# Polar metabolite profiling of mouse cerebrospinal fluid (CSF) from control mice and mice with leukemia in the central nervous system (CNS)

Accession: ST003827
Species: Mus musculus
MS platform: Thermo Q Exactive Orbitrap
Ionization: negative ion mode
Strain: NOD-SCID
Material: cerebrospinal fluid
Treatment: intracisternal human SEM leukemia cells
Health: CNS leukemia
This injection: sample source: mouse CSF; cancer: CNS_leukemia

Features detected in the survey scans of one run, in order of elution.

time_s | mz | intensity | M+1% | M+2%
747 | 135.025 | 5.5e5 | - | -
747 | 300.037 | 5.1e5 | 6 | -
747 | 388.967 | 4.8e5 | - | -
747 | 497.058 | 4.2e5 | 11 | -
747 | 288.037 | 4.0e5 | - | -
748 | 229.959 | 7.6e5 | - | -
748 | 321.047 | 6.1e5 | - | -
748 | 197.009 | 5.7e5 | - | -
748 | 312.008 | 4.4e5 | - | -
749 | 313.020 | 5.4e5 | - | -
750 | 313.005 | 1.9e6 | 10 | -
750 | 453.090 | 9.9e5 | 19 | -
750 | 110.991 | 5.6e5 | - | -
751 | 390.069 | 1.7e6 | 17 | -
752 | 111.009 | 4.9e6 | - | -
752 | 351.038 | 2.7e6 | - | -
752 | 125.007 | 1.2e6 | - | -
752 | 338.045 | 1.1e6 | - | -
752 | 153.991 | 1.0e6 | - | -
752 | 237.025 | 1.0e6 | - | -
752 | 421.064 | 9.3e5 | 16 | -
752 | 333.047 | 7.9e5 | - | -
752 | 151.994 | 6.6e5 | - | -
752 | 277.020 | 4.7e5 | - | -
752 | 420.079 | 4.6e5 | 25 | -
753 | 432.127 | 1.4e6 | - | -
753 | 350.042 | 7.2e5 | - | -
753 | 156.001 | 5.9e5 | - | -
753 | 206.031 | 5.9e5 | - | -
753 | 171.030 | 4.4e5 | - | -
753 | 247.010 | 4.3e5 | - | -
755 | 335.063 | 3.2e6 | - | -
755 | 175.025 | 1.5e6 | - | -
755 | 382.064 | 8.8e5 | - | -
755 | 239.020 | 7.1e5 | - | -
755 | 213.004 | 7.0e5 | - | -
755 | 423.079 | 5.5e5 | - | -
755 | 177.004 | 5.3e5 | - | -
755 | 302.052 | 4.3e5 | - | -
755 | 177.031 | 4.2e5 | - | -
756 | 273.062 | 5.5e5 | - | -
756 | 197.996 | 1.2e6 | - | -
756 | 458.903 | 1.2e6 | - | -
756 | 154.004 | 1.0e6 | - | -
756 | 154.996 | 8.0e5 | - | -
756 | 122.991 | 5.1e5 | - | -
756 | 327.036 | 4.0e5 | - | -
758 | 393.068 | 6.7e5 | - | -
758 | 336.066 | 5.7e5 | 24 | -
758 | 231.051 | 4.2e5 | - | -
758 | 154.994 | 4.0e5 | - | -
760 | 330.047 | 3.0e6 | 14 | -
760 | 291.036 | 1.7e6 | 15 | -
760 | 136.994 | 1.7e6 | - | -
760 | 152.989 | 1.4e6 | - | -
760 | 198.986 | 1.1e6 | - | -
760 | 125.002 | 9.7e5 | - | -
760 | 154.966 | 7.9e5 | - | -
760 | 125.995 | 6.9e5 | - | -
760 | 460.901 | 6.8e5 | - | -
760 | 410.095 | 6.8e5 | - | -
760 | 375.058 | 6.7e5 | - | -
760 | 433.064 | 6.2e5 | - | -
760 | 135.986 | 6.2e5 | - | -
760 | 377.037 | 5.8e5 | - | -
760 | 144.997 | 5.3e5 | - | -
761 | 108.004 | 2.6e6 | - | -
761 | 213.982 | 1.5e6 | - | -
761 | 360.004 | 8.3e5 | - | -
761 | 352.053 | 7.5e5 | - | -
761 | 278.052 | 5.5e5 | - | -
761 | 153.020 | 4.7e5 | - | -
762 | 345.047 | 6.7e5 | - | -
763 | 197.978 | 1.3e6 | - | -
763 | 154.004 | 6.6e5 | - | -
763 | 320.035 | 6.1e5 | 31 | -
763 | 135.024 | 5.2e5 | - | -
764 | 270.992 | 9.0e5 | - | -
766 | 461.058 | 2.2e6 | 21 | -
766 | 96.970 | 4.8e6 | - | -
766 | 130.999 | 1.2e6 | - | -
766 | 321.002 | 1.1e6 | - | -
766 | 257.031 | 7.5e5 | - | -
766 | 287.041 | 5.9e5 | - | -
766 | 260.041 | 5.3e5 | - | -
766 | 339.058 | 4.7e5 | - | -
766 | 357.047 | 4.4e5 | - | -
766 | 259.046 | 4.4e5 | - | -
767 | 304.032 | 1.6e6 | 16 | -
767 | 372.058 | 5.9e5 | - | -
768 | 201.004 | 1.3e6 | - | -
768 | 301.021 | 1.2e6 | - | -
768 | 289.020 | 1.1e6 | 17 | -
768 | 317.052 | 9.4e5 | 14 | -
768 | 193.036 | 6.3e5 | - | -
768 | 135.036 | 5.4e5 | - | -
768 | 139.051 | 4.6e5 | - | -
768 | 185.009 | 4.6e5 | - | -
768 | 343.031 | 4.0e5 | - | -
769 | 387.058 | 1.5e6 | - | -
